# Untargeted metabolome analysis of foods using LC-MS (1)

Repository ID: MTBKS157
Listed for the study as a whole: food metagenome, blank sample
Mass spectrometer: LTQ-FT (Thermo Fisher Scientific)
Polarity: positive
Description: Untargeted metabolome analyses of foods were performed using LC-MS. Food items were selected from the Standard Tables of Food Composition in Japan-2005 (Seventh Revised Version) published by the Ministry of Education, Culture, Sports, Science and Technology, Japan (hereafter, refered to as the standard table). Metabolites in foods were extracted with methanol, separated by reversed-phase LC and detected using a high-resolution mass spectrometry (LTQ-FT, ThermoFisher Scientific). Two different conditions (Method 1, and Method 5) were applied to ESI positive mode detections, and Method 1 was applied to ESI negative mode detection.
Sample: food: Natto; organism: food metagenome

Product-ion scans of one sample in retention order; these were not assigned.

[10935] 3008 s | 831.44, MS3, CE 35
m/z (Th), Rel. Int. (%)
781.9047, 100
420.4209, 99
718.4772, 77
766.2307, 20
616.6193, 13

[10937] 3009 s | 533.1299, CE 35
m/z (Th), Rel. Int. (%)
271.0729, 100
515.2086, 3

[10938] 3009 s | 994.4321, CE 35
m/z (Th), Rel. Int. (%)
976.4106, 100
588.4025, 10
606.2621, 9
562.3381, 6
786.2966, 6
958.4509, 6
966.4768, 4
948.3805, 3
605.4631, 3
623.2711, 3
930.4790, 2
544.4233, 2

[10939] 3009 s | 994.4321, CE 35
m/z (Th), Rel. Int. (%)
976.4592, 100
977.4468, 59
606.3419, 11
958.3948, 8
588.3894, 8
959.4164, 5
787.4856, 5
948.6686, 4
967.5085, 4
605.5472, 4
786.4677, 4
562.2963, 4
589.3506, 4
949.5875, 3
563.2503, 3
623.0309, 3
966.6149, 3
570.4839, 2
607.4451, 2
689.1725, 2
768.4740, 2

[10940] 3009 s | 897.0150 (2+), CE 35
m/z (Th), Rel. Int. (%)
774.8696, 100
831.4179, 70
718.3791, 23
725.3962, 19
1548.8820, 14
1449.8274, 7
781.8942, 6
668.8922, 6
822.4752, 5
632.1967, 5
1336.9380, 4
878.8090, 4
775.7165, 4
709.3259, 4
731.1182, 4
784.1028, 3
711.3239, 3
749.7214, 3
966.2045, 3
817.3421, 3
661.9731, 2
853.4593, 2
765.4637, 2
806.5679, 2
716.4130, 2
591.7462, 2
713.2835, 2
721.3711, 2

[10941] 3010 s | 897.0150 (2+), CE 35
m/z (Th), Rel. Int. (%)
775.0881, 100
831.5590, 72
718.4869, 25
725.5362, 17
1449.7010, 9
765.9891, 5
781.8531, 5
1450.7269, 4
1336.7269, 3
822.3743, 3
1548.8019, 3
668.8215, 3
1549.8319, 3
760.8299, 3
662.0586, 2
669.4566, 2
817.3699, 2

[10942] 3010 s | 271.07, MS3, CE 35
m/z (Th), Rel. Int. (%)
215.0973, 100
243.0613, 49
152.9527, 43
148.9284, 35
253.0737, 28
159.0319, 11
225.1232, 10
144.9693, 9
186.9943, 8
164.9750, 4
197.0528, 4
229.0592, 4
120.8894, 3

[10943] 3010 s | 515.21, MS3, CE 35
m/z (Th), Rel. Int. (%)
379.2682, 100
337.1409, 84
497.1459, 81
295.1606, 61
271.2059, 51
479.3613, 37
353.0304, 25
414.9668, 14
325.3117, 12
361.1380, 10
367.0155, 4
397.4144, 3
425.8467, 3
311.1857, 3
349.0631, 3
451.4547, 2

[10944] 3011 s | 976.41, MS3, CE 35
m/z (Th), Rel. Int. (%)
588.3281, 100
768.4361, 51
948.4588, 43
930.4808, 34
544.4620, 32
560.3834, 28
958.5543, 25
605.3420, 22
877.3226, 6
813.2668, 6
959.4048, 4
570.3283, 4
633.1773, 3
643.4386, 3
714.2844, 3
415.5438, 3
803.6208, 3
498.0269, 3
475.5038, 3
686.5331, 3
325.3487, 3
358.3265, 3
667.4240, 3
515.3049, 2
489.3262, 2
516.4769, 2
425.2949, 2
723.7936, 2

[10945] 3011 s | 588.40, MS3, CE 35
m/z (Th), Rel. Int. (%)
542.2695, 100
570.2745, 46
544.0781, 30
301.0038, 28
544.6801, 19
524.3126, 15
358.4709, 14
273.1606, 12
482.6049, 11
443.2895, 10
560.1164, 10
397.2415, 7
503.4647, 7
314.0478, 7
436.5264, 6
213.0113, 6
497.5100, 6
242.1628, 3
244.1273, 3
389.5300, 3
384.2301, 3
245.1812, 2
225.0711, 2

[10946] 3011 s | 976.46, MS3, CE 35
m/z (Th), Rel. Int. (%)
588.2905, 100
768.3983, 49
948.4937, 39
958.4818, 39
560.4073, 32
544.3515, 21
714.4359, 20
605.2148, 11
730.4977, 9
621.5756, 7
461.2762, 6
522.6428, 5
906.3734, 5
542.0875, 5
425.2695, 5
912.9374, 5
411.3920, 4
571.3876, 4
847.2931, 4
847.9991, 4
750.0851, 4
368.3146, 3
606.5267, 3
596.6691, 3
528.4672, 3
796.0710, 3
875.3491, 3
696.4476, 3

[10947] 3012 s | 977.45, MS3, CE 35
m/z (Th), Rel. Int. (%)
588.3713, 100
589.2961, 57
949.4332, 56
931.4138, 40
959.2818, 38
769.4316, 35
561.3663, 23
948.5224, 20
768.3571, 16
960.2224, 15
545.4441, 15
544.4152, 15
571.0363, 14
605.2904, 13
894.4407, 12
731.1977, 12
462.1701, 10
302.0172, 10
752.4610, 9
759.6674, 8
687.4883, 8
428.4174, 8
814.2818, 8
498.2583, 7
477.8403, 7
831.8729, 7
684.4968, 7
656.4742, 7

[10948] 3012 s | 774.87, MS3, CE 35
m/z (Th), Rel. Int. (%)
574.6491, 100
533.2021, 65
435.3921, 51
688.2798, 50
552.4833, 46
668.9904, 14

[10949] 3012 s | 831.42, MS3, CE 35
m/z (Th), Rel. Int. (%)
774.8810, 100
718.4036, 38
725.5179, 22
781.8217, 15
721.4516, 14
817.7252, 12
772.9620, 12
704.3968, 11
765.7186, 9
648.3343, 9
741.1526, 8
709.4040, 8
602.2055, 7
695.2253, 6
761.0080, 6
668.9797, 5
439.6135, 4
743.6801, 4
533.2948, 3
812.4033, 3
717.7811, 3
809.0091, 3
670.5271, 3
775.9465, 3
684.3312, 3
715.3336, 3
349.2199, 3
682.4360, 3

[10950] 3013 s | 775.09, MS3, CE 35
m/z (Th), Rel. Int. (%)
718.4363, 100
661.8677, 23
725.4424, 21
721.3203, 18
668.9314, 14
760.9018, 11
709.3950, 9
715.3885, 7
710.0047, 7
716.4646, 6
652.9412, 6
602.2553, 6
704.3326, 5
693.3610, 4
612.2128, 4
605.3719, 4
719.4305, 3
752.0656, 3
670.3448, 3
687.4736, 3
761.6215, 3
659.9727, 3

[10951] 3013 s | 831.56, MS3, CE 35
m/z (Th), Rel. Int. (%)
774.8620, 100
718.2220, 24
765.9177, 16
781.9504, 13
721.5488, 12
725.4537, 11
775.5873, 10
709.5818, 9
715.5165, 7
661.7548, 6
760.9099, 4
669.0007, 4
817.6199, 4
659.9043, 4
778.4065, 4
782.9449, 3
718.9567, 3
489.2961, 3
693.1487, 3
552.4665, 2
726.4739, 2
813.6354, 2
606.4557, 2
666.1617, 2

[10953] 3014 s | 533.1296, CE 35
m/z (Th), Rel. Int. (%)
271.1028, 100
515.1104, 3
313.2054, 2

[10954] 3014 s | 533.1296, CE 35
m/z (Th), Rel. Int. (%)
271.0834, 100
272.0542, 17
515.1528, 4
313.0880, 3

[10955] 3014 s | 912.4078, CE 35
m/z (Th), Rel. Int. (%)
731.2958, 100
600.2759, 44
703.3453, 16
894.3091, 13
572.2762, 10
499.2701, 8
685.2191, 7
713.3513, 5
501.0797, 5
414.2118, 4
555.3748, 4
756.3297, 4
686.2661, 4
575.1310, 4
632.2889, 3
655.3824, 3
318.0250, 2
629.2953, 2
471.3406, 2
504.1815, 2

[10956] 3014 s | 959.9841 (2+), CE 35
m/z (Th), Rel. Int. (%)
1842.9188, 100
1905.4269, 74
1802.2484, 14
1914.7063, 13
1807.8419, 10
1917.3689, 10
1870.6454, 8
1866.7069, 6
714.4726, 6
941.7346, 5
725.8501, 4
1795.3578, 4
776.5800, 3
753.5528, 3
937.5670, 3
1085.2684, 3
329.1956, 3
899.9631, 3
489.2798, 3
585.1523, 3
898.8140, 3
559.4588, 3
699.1137, 3
1166.8076, 3
711.8323, 2
1899.3278, 2
741.0309, 2
1286.1560, 2

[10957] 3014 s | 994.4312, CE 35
m/z (Th), Rel. Int. (%)
977.4795, 100
976.4673, 49
588.2977, 13
959.5250, 10
562.2590, 10
606.2887, 7
967.5525, 7
854.3500, 7
787.2446, 6
955.2397, 6
684.5954, 5
607.2931, 5
958.4410, 5
978.5653, 5
794.9120, 5
786.3593, 5
563.4098, 4
791.4138, 4
576.3824, 4
650.1895, 4
764.0991, 4
879.5978, 4
829.6576, 4
939.7157, 4
651.2199, 3
731.5456, 3
929.7390, 3
716.5021, 3

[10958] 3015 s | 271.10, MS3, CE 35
m/z (Th), Rel. Int. (%)
215.0997, 100
152.9224, 51
243.1537, 50
253.1648, 37
149.0110, 34
159.0160, 13
225.0561, 11
144.9919, 8
203.1258, 6
229.1179, 6
187.0556, 4
197.0910, 3
132.8858, 2
169.1230, 2

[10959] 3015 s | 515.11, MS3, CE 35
m/z (Th), Rel. Int. (%)
337.1180, 100
497.2303, 87
379.1143, 66
352.9785, 60
295.2675, 54
271.0342, 47
415.1801, 21
479.3391, 12
360.9615, 10
397.1265, 9
383.5302, 4
199.6322, 4
323.3162, 3
312.3667, 3

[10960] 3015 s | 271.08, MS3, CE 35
m/z (Th), Rel. Int. (%)
215.1026, 100
243.1426, 56
152.9963, 55
148.9297, 37
253.1150, 36
225.0527, 13
159.0285, 12
144.9647, 10
186.9957, 6
203.0529, 5
229.1220, 5
164.9964, 3
197.1669, 3
216.1379, 2
173.0813, 2
132.9376, 2
244.1359, 2

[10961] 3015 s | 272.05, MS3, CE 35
m/z (Th), Rel. Int. (%)
216.0299, 100
244.0963, 50
254.1334, 30
153.9977, 27
150.0078, 26
153.0100, 21
149.0632, 13
225.9976, 11
214.9962, 9
160.0673, 7
146.1131, 7
198.0228, 6
242.9464, 5
204.0177, 5
267.6180, 4
158.9628, 4
230.0062, 4
188.0779, 4

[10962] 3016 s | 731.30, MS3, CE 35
m/z (Th), Rel. Int. (%)
703.3260, 100
602.4115, 68
713.4963, 59
686.4060, 29
655.3049, 20
632.2625, 19
629.1766, 15
545.3746, 15
687.5685, 13
683.3548, 11
638.2726, 10
575.3441, 9
600.3770, 8
500.3130, 6
685.7488, 6
544.7584, 5
414.1459, 5
498.2105, 5
474.3129, 5
444.3091, 5
527.4875, 4
615.3002, 4
428.2595, 4
658.3080, 4
558.4026, 3
572.4836, 3
446.2475, 2
499.3413, 2

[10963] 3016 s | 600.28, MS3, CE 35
m/z (Th), Rel. Int. (%)
572.3069, 100
471.3535, 59
556.4205, 24
501.2609, 23
414.2247, 15
555.3777, 15
582.5730, 10
343.1802, 5
483.3519, 4
529.2614, 4
427.2372, 4
312.1889, 3
583.3331, 3
554.5355, 3
386.2230, 3
369.3831, 2
373.1188, 2

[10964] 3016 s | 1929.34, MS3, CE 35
m/z (Th), Rel. Int. (%)
1839.1274, 100
1909.0815, 89
1913.6917, 54
1891.7253, 24
1841.3574, 13
1853.0884, 11
1848.4604, 10
1878.1968, 9
1868.3445, 9
1832.3191, 9
1875.9514, 9
1871.4548, 8
1905.9768, 8
1725.0769, 8
1880.8745, 8
1872.4897, 6
1684.2026, 5
1722.2024, 5
1866.7861, 5
1836.9548, 5
1855.5615, 5
1887.2766, 5
1768.4260, 4
1799.6694, 3
1865.7913, 3
1827.6611, 2
1842.8196, 2

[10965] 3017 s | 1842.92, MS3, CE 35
m/z (Th), Rel. Int. (%)
1804.9691, 100
1718.9391, 49
1682.3250, 41
1825.6578, 38
688.5534, 31
1804.2240, 24
1831.7695, 20
1743.0836, 18
1553.9337, 12
1728.7650, 11

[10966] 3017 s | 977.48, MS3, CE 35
m/z (Th), Rel. Int. (%)
589.3550, 100
588.5983, 71
769.3811, 63
606.1074, 57
545.4081, 56
949.3589, 51
959.4094, 50
760.2538, 26
714.7899, 26
560.2668, 26
343.1392, 26
814.2307, 20
768.5051, 20
324.2737, 19
931.6871, 19
920.0965, 18
451.4146, 17
685.4620, 16
687.3522, 15
963.4100, 15
731.5400, 14
314.5187, 12
699.3799, 11
452.3616, 9
432.4874, 8
397.1494, 8
604.4357, 8
571.4338, 7

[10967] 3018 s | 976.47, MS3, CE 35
m/z (Th), Rel. Int. (%)
588.3323, 100
948.5275, 56
933.0823, 53
334.3040, 22
768.4907, 20
487.2249, 19
362.2614, 19
871.3095, 18
606.2910, 13
326.9806, 11
682.2321, 11

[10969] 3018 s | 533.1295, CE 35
m/z (Th), Rel. Int. (%)
271.0934, 100
272.0888, 14
515.1440, 4

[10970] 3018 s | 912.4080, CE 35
m/z (Th), Rel. Int. (%)
731.3036, 100
600.2486, 36
703.3034, 14
572.3092, 11
894.5200, 10
685.1782, 7
713.3375, 6
499.2277, 5
756.3000, 5
575.2576, 5
501.3368, 5
686.2809, 4
414.1470, 4
555.4198, 4
632.3162, 3
602.4186, 3
655.3528, 3
373.2480, 2
471.3282, 2

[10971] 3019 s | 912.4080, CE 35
m/z (Th), Rel. Int. (%)
731.3117, 100
732.3854, 83
600.2808, 43
601.2745, 30
703.3269, 13
704.4174, 12
895.3419, 12
686.2824, 11
572.3655, 11
499.1806, 9
894.3909, 9
685.2397, 8
573.4237, 7
501.3450, 5
714.4123, 5
713.3303, 5
500.2751, 5
556.3234, 4
655.2186, 4
575.2210, 4
602.5060, 4
632.3061, 3
414.2687, 3
656.3034, 3
756.2698, 3
757.2751, 3
373.1906, 3
471.2704, 3

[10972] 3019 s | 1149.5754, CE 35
m/z (Th), Rel. Int. (%)
1116.0807, 100
1018.6694, 93
1131.3513, 93
795.1359, 93
1044.4941, 82
1117.0430, 77
1043.6129, 69
1071.8892, 58
1041.2786, 57
926.6898, 52
897.8112, 45
1053.6716, 45
771.3369, 44
913.3306, 42
819.6732, 41
688.8727, 38
1030.5288, 37
869.2770, 36
806.5316, 35
935.5441, 35
654.3922, 35
889.3940, 34
1000.7131, 34
969.3735, 34
1063.6986, 33
1088.1357, 32
1133.9437, 32
1036.2365, 31

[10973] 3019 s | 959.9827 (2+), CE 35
m/z (Th), Rel. Int. (%)
941.5274, 100
894.1600, 82
828.6100, 71
893.3597, 63
844.1974, 47
942.4031, 44
938.7175, 43
533.2869, 42
902.2425, 41
925.0488, 39
787.3363, 38
859.8832, 38
747.5777, 36
794.4771, 33
1346.4668, 33
840.6215, 32
900.7702, 31
1017.1600, 31
715.5182, 30
1891.7482, 30
852.0701, 30
1253.2205, 30
737.4669, 29
920.2369, 28
771.7608, 27
837.4688, 27
1307.6653, 26
1174.6777, 26

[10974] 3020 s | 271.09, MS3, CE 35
m/z (Th), Rel. Int. (%)
215.0673, 100
152.9177, 53
243.0837, 47
148.9924, 38
253.1015, 33
225.0208, 12
144.9473, 9
159.0674, 9
187.0433, 9
229.0936, 5
203.1149, 5
196.9845, 4
164.9745, 3
132.9158, 3
216.1578, 3
169.1365, 3
227.1917, 2
120.9919, 2
254.1894, 2

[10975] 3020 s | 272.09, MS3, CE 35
m/z (Th), Rel. Int. (%)
216.0343, 100
244.1752, 72
153.0073, 43
254.0637, 35
150.0803, 28
154.0477, 26
215.1012, 21
149.1496, 20
226.1636, 14
160.1464, 11
243.1661, 9
145.2273, 8
159.0777, 5
230.0701, 5
145.9729, 5
186.2101, 4
225.1709, 4
202.0718, 3
187.0074, 2
105.0800, 2
181.2558, 2
109.7543, 2

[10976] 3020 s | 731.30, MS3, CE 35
m/z (Th), Rel. Int. (%)
703.3946, 100
602.4502, 76
713.3843, 54
686.1794, 43
632.3353, 24
655.2939, 18
687.4758, 18
545.4045, 15
638.1277, 13
629.3640, 12
500.2551, 10
600.3045, 9
683.5531, 7
575.0983, 6
444.4007, 6
660.1815, 5
714.3453, 5
572.2698, 4
504.1649, 4
392.4050, 4
614.4861, 3
517.2227, 3
543.2471, 3
414.2578, 3
558.3957, 3
498.4847, 2
452.1447, 2
615.6408, 2

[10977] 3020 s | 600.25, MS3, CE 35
m/z (Th), Rel. Int. (%)
572.3091, 100
471.3836, 62
555.1797, 25
501.3481, 22
556.4688, 20
414.2327, 18
582.4066, 17
369.2217, 9
444.2346, 8
386.3041, 4
583.4744, 4
500.6935, 4
483.1938, 3
373.2578, 3
343.0935, 3
498.0069, 3
529.3716, 2
538.2780, 2

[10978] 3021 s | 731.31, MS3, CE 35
m/z (Th), Rel. Int. (%)
703.3570, 100
602.4575, 60
713.5112, 32
686.3199, 24
632.3204, 21
687.4998, 14
638.3256, 13
655.3084, 12
629.1444, 12
600.2332, 11
545.1594, 10
683.4509, 8
572.3929, 7
575.0563, 6
444.2437, 6
474.2737, 6
685.5346, 5
614.2925, 5
660.3317, 5
500.1153, 4
452.0463, 4
615.4593, 3
712.8762, 3
658.4285, 3
517.2932, 3
414.3286, 3
373.1014, 2
527.4117, 2

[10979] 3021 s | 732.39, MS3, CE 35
m/z (Th), Rel. Int. (%)
704.3948, 100
703.3653, 81
602.3697, 74
714.3483, 51
687.4631, 47
603.3819, 41
713.3248, 30
686.2486, 23
633.2646, 18
546.3270, 17
688.4557, 16
630.2868, 14
656.1404, 13
545.1879, 11
632.2891, 10
600.2192, 10
474.1539, 9
444.2519, 9
629.2154, 9
501.2546, 8
575.1481, 8
614.2257, 8
655.1302, 7
639.4195, 7
414.1166, 6
499.3160, 6
638.5613, 6
527.3979, 5

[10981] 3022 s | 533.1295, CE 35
m/z (Th), Rel. Int. (%)
271.0955, 100
272.1070, 16
515.1566, 4

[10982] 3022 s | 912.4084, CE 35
m/z (Th), Rel. Int. (%)
731.3065, 100
600.2664, 38
703.3124, 15
894.3652, 12
572.3151, 11
685.1928, 8
499.2182, 7
713.3441, 6
555.2106, 5
686.2917, 4
655.3206, 4
756.2265, 4
501.2539, 3
632.3813, 3
575.2467, 3
471.2891, 3
414.1636, 3

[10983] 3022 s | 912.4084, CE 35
m/z (Th), Rel. Int. (%)
731.2988, 100
732.3189, 42
600.2881, 41
601.2894, 13
703.3522, 13
894.4015, 11
572.2928, 10
499.2106, 8
685.2271, 7
686.2713, 6
895.3994, 5
704.3176, 5
501.2402, 4
414.2068, 4
713.3796, 3
756.2301, 3
573.3139, 3
602.4376, 3
632.2496, 3
575.2252, 3
655.3139, 3
555.4722, 3
687.3875, 3
471.3566, 2
318.1127, 2
556.4402, 2
373.2610, 2
714.3727, 2

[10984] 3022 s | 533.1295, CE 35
m/z (Th), Rel. Int. (%)
271.0786, 100
272.1024, 95
273.1550, 62
517.2263, 7
516.1468, 6
315.1955, 2
313.2401, 2

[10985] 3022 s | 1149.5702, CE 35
m/z (Th), Rel. Int. (%)
999.2712, 100
1084.8947, 70
1130.8055, 40
782.3319, 40
949.4990, 35
795.2638, 30
984.0857, 30
1083.5297, 28
1036.2467, 27
1031.4749, 24
1116.0389, 23
1000.9062, 22
661.4080, 21
900.6760, 20
886.5917, 20
851.5544, 20
1017.9688, 20
979.7728, 19
1003.4910, 19
779.3936, 18
601.5738, 17
1016.6838, 17
914.8870, 17
876.5182, 16
397.1958, 16
889.2667, 16
894.6357, 15
1104.9253, 14

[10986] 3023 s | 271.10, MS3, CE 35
m/z (Th), Rel. Int. (%)
215.1034, 100
243.0442, 45
152.9479, 42
148.9184, 39
253.0388, 36
216.1284, 11
159.0719, 11
225.1409, 7
203.1178, 7
187.0518, 6
229.0890, 6
145.0671, 6
244.1627, 4
227.0965, 4
254.2221, 4
201.0173, 4
196.9939, 3
154.0075, 3
165.0146, 3
120.8953, 2
132.8312, 2
226.0459, 2

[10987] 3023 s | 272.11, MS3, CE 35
m/z (Th), Rel. Int. (%)
216.0806, 100
244.1436, 70
215.0245, 28
254.0802, 23
153.0081, 23
148.9280, 23
225.9665, 21
154.0083, 20
149.8414, 18
146.0894, 9
188.0865, 8
198.0215, 8
230.2041, 7
185.9705, 5
159.9526, 5
174.2841, 5
243.2031, 4
228.0192, 4
133.7957, 3
144.9668, 3
226.9252, 3
133.0444, 2

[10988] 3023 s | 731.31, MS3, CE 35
m/z (Th), Rel. Int. (%)
703.3304, 100
602.3076, 65
713.3692, 44
686.2408, 32
632.2957, 19
687.4019, 18
629.1841, 13
545.3083, 13
638.3831, 11
655.5108, 9
683.3492, 7
444.3469, 7
600.2484, 6
500.3587, 5
575.3110, 5
658.3926, 5
614.3624, 4
498.3280, 4
558.4621, 4
474.1235, 3
501.2947, 3
572.4503, 3
660.1624, 3
654.9030, 3
714.3157, 3
499.3287, 3
527.5365, 3
517.3076, 2

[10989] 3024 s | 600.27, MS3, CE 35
m/z (Th), Rel. Int. (%)
572.4152, 100
471.2990, 66
501.3018, 26
555.1851, 21
414.2557, 18
556.3726, 16
582.4715, 13
483.2800, 9
444.3040, 6
343.2943, 4
441.2934, 3
